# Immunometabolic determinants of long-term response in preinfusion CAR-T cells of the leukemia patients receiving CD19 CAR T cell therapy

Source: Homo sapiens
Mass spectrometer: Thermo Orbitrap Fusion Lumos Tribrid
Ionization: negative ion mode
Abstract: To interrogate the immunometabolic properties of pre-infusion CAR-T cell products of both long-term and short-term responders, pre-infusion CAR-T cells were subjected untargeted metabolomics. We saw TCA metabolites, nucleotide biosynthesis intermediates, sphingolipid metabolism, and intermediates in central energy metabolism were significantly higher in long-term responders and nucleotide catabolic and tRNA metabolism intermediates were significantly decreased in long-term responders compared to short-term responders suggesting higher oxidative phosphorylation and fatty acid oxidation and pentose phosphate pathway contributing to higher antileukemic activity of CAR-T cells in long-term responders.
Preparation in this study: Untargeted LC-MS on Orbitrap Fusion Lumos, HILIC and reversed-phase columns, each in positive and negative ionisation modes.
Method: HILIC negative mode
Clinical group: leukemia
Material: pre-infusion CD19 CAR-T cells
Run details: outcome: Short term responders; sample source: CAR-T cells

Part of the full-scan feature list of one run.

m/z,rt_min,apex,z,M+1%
202.0995,4.63,6.4e4,-,-
306.0579,4.64,7.0e4,-,-
201.6847,4.64,4.3e4,-,-
248.0399,4.65,5.3e4,-,-
154.0986,4.68,6.8e4,-,-
197.0431,4.68,6.6e4,-,-
201.6823,4.69,3.7e4,-,-
202.0931,4.70,1.3e5,-,-
112.9893,4.71,4.2e4,-,-
202.0899,4.72,1.7e5,-,-
401.3020,4.72,4.2e4,-,-
178.2920,4.72,2.7e4,-,-
511.1830,4.72,2.7e4,-,-
497.1675,4.73,2.0e5,1,31
555.2204,4.73,4.1e4,-,-
248.0800,4.74,2.9e5,2,23
249.0777,4.74,2.9e4,-,-
761.5828,4.76,2.5e5,1,54
764.5570,4.76,5.4e4,1,47
483.1518,4.76,5.0e4,-,-
687.5457,4.76,4.8e4,-,-
241.0720,4.77,7.4e4,2,19
259.1186,4.77,3.2e4,-,-
759.5668,4.77,2.6e4,-,-
177.0205,4.78,2.9e4,-,-
201.6861,4.79,3.8e4,-,-
115.0401,4.79,2.6e5,-,-
425.1237,4.79,7.5e4,-,-
272.8831,4.81,7.2e4,-,-
125.9000,4.81,3.2e4,-,-
289.0886,4.81,2.8e4,-,-
235.9535,4.82,2.1e5,-,-
313.9310,4.82,8.7e4,-,-
278.0004,4.82,5.1e4,-,-
286.9508,4.82,2.8e4,-,-
248.5816,4.83,5.1e4,-,-
165.0750,4.84,5.9e4,-,-
112.9992,4.87,2.8e5,-,-
202.0533,4.89,6.9e4,-,-
582.3780,4.89,5.1e4,-,-
202.0581,4.90,5.8e4,-,-
554.3467,4.93,1.2e5,1,23
480.3097,4.93,5.8e4,1,30
112.9992,4.96,2.7e5,-,-
245.0931,4.96,1.3e5,1,16
91.0302,4.99,1.2e5,-,-
202.0894,5.02,2.0e5,-,-
302.0549,5.02,6.0e4,-,-
403.8952,5.02,2.6e4,-,-
201.0259,5.04,5.6e4,-,-
193.0702,5.05,3.5e4,-,-
335.9021,5.06,3.2e4,-,-
243.8993,5.07,8.6e4,-,-
245.8948,5.07,3.8e4,-,-
316.9817,5.07,3.8e4,-,-
197.9940,5.07,2.6e4,-,-
146.9660,5.08,2.8e5,-,-
336.8986,5.08,1.1e5,1,27
292.9458,5.08,7.6e4,-,-
398.1237,5.08,6.0e4,-,-
374.8949,5.08,3.4e4,-,-
311.9017,5.08,2.7e4,-,-
196.9946,5.09,3.0e5,-,-
292.8914,5.09,2.2e5,-,-
154.9475,5.09,1.8e5,-,-
310.9021,5.09,1.2e5,-,-
233.9242,5.09,9.8e4,-,-
334.9384,5.09,7.7e4,1,23
234.9214,5.09,7.3e4,-,-
314.9281,5.09,6.8e4,-,-
300.9681,5.09,6.6e4,-,-
173.9575,5.09,6.6e4,-,-
254.9610,5.09,5.7e4,-,-
201.8484,5.09,5.5e4,-,-
257.9606,5.09,5.3e4,-,-
280.9973,5.09,4.7e4,-,-
370.8687,5.09,4.6e4,-,-
293.8910,5.09,4.6e4,-,-
178.9838,5.09,3.3e4,-,-
202.0525,5.09,3.3e4,-,-
294.8884,5.09,2.9e4,-,-
197.8526,5.10,2.7e5,1,5
195.8554,5.10,2.0e5,-,-
276.9316,5.10,5.8e4,-,-
174.9546,5.10,4.7e4,-,-
338.9641,5.10,2.8e4,-,-
232.9793,5.12,4.5e4,-,-
202.4735,5.12,4.5e4,-,-
202.0281,5.12,3.7e4,-,-
258.9576,5.13,4.5e4,-,-
288.8987,5.13,3.0e4,-,-
270.9259,5.13,2.7e4,-,-
194.9060,5.14,2.6e5,-,-
170.9969,5.14,1.5e5,-,-
202.0612,5.14,1.1e5,-,-
189.8581,5.14,7.4e4,-,-
214.8797,5.14,7.1e4,-,-
236.9529,5.14,7.0e4,-,-
216.8802,5.14,6.6e4,-,-
225.9266,5.14,4.2e4,-,-
218.8766,5.14,4.0e4,-,-
186.8645,5.14,2.7e4,-,-
116.9725,5.14,2.6e4,-,-
213.8797,5.15,2.4e5,-,-
174.8285,5.15,1.9e5,-,-
187.8612,5.15,1.7e5,-,-
160.9356,5.15,1.5e5,-,-
315.8334,5.15,1.5e5,-,-
166.1325,5.15,1.3e5,-,-
177.9032,5.15,1.1e5,-,-
317.8304,5.15,9.7e4,-,-
321.9036,5.15,6.1e4,-,-
176.8260,5.15,5.2e4,-,-
219.8454,5.15,2.5e5,-,-
261.8923,5.15,2.2e5,-,-
202.0901,5.15,2.2e5,-,-
221.8424,5.15,1.5e5,-,-
263.8893,5.15,1.3e5,-,-
119.9470,5.15,1.3e5,-,-
215.8767,5.15,9.0e4,-,-
191.8581,5.15,7.6e4,-,-
232.8536,5.15,6.5e4,-,-
169.8341,5.15,6.3e4,-,-
167.8366,5.15,6.0e4,-,-
238.9127,5.15,5.0e4,-,-
196.8772,5.15,4.5e4,-,-
166.0180,5.15,4.3e4,-,-
121.9441,5.15,4.3e4,-,-
234.8507,5.15,4.1e4,-,-
195.9061,5.15,4.0e4,-,-
193.8544,5.15,3.8e4,-,-
125.9001,5.15,3.6e4,-,-
192.9587,5.15,3.3e4,-,-
186.9335,5.15,3.3e4,-,-
202.0380,5.15,2.8e4,-,-
198.9547,5.16,1.5e5,-,-
258.8189,5.16,1.2e5,-,-
256.8219,5.16,1.2e5,-,-
253.8268,5.16,1.0e5,-,-
171.8886,5.16,9.8e4,-,-
189.8616,5.16,9.5e4,-,-
299.8661,5.16,7.9e4,-,-
297.8691,5.16,7.8e4,-,-
261.8131,5.16,7.4e4,-,-
173.8857,5.16,7.3e4,-,-
245.1030,5.16,6.7e4,-,-
309.1013,5.16,5.7e4,-,-
260.8160,5.16,3.9e4,-,-
231.0875,5.16,3.4e4,-,-
178.2917,5.16,3.3e4,-,-
217.0116,5.16,3.2e4,-,-
155.8658,5.17,2.2e5,-,-
275.0358,5.17,2.1e5,-,-
209.9488,5.17,1.7e5,-,-
371.1046,5.17,1.5e5,1,11
174.9643,5.17,1.2e5,-,-
182.9301,5.17,1.1e5,-,-
260.0709,5.17,1.1e5,-,-
276.9778,5.17,1.0e5,-,-
191.0199,5.17,9.1e4,-,-
174.8395,5.17,9.0e4,-,-
151.0262,5.17,8.9e4,-,-
252.9415,5.17,7.6e4,-,-
161.8423,5.17,7.0e4,-,-
184.9380,5.17,6.9e4,-,-
277.0328,5.17,6.7e4,-,-
195.0450,5.17,6.6e4,-,-
159.8452,5.17,6.2e4,-,-
398.1044,5.17,6.2e4,-,-
213.0170,5.17,5.4e4,-,-
266.9242,5.17,4.8e4,-,-
170.9112,5.17,4.8e4,-,-
201.6842,5.17,4.4e4,-,-
469.1412,5.17,4.3e4,-,-
184.9274,5.17,4.2e4,-,-
442.1419,5.17,4.2e4,-,-
170.0239,5.17,4.0e4,-,-
154.8688,5.17,3.9e4,-,-
176.9613,5.17,3.8e4,-,-
157.8629,5.17,3.6e4,-,-
265.0375,5.17,3.6e4,-,-
176.8366,5.17,3.6e4,-,-
278.9749,5.17,3.5e4,-,-
292.0608,5.17,3.5e4,-,-
204.8248,5.17,3.5e4,-,-
150.8867,5.17,3.4e4,-,-
152.8837,5.17,3.2e4,-,-
173.9679,5.17,3.1e4,-,-
328.0624,5.17,3.1e4,-,-
222.9908,5.17,3.1e4,-,-
254.9386,5.17,3.0e4,-,-
196.8115,5.17,2.8e4,-,-
156.8658,5.17,2.7e4,-,-
144.8698,5.18,2.4e5,-,-
146.8668,5.18,2.3e5,-,-
239.9055,5.18,2.2e5,-,-
166.8356,5.18,1.9e5,-,-
201.8027,5.18,1.4e5,-,-
172.8425,5.18,9.5e4,-,-
108.9020,5.18,8.9e4,-,-
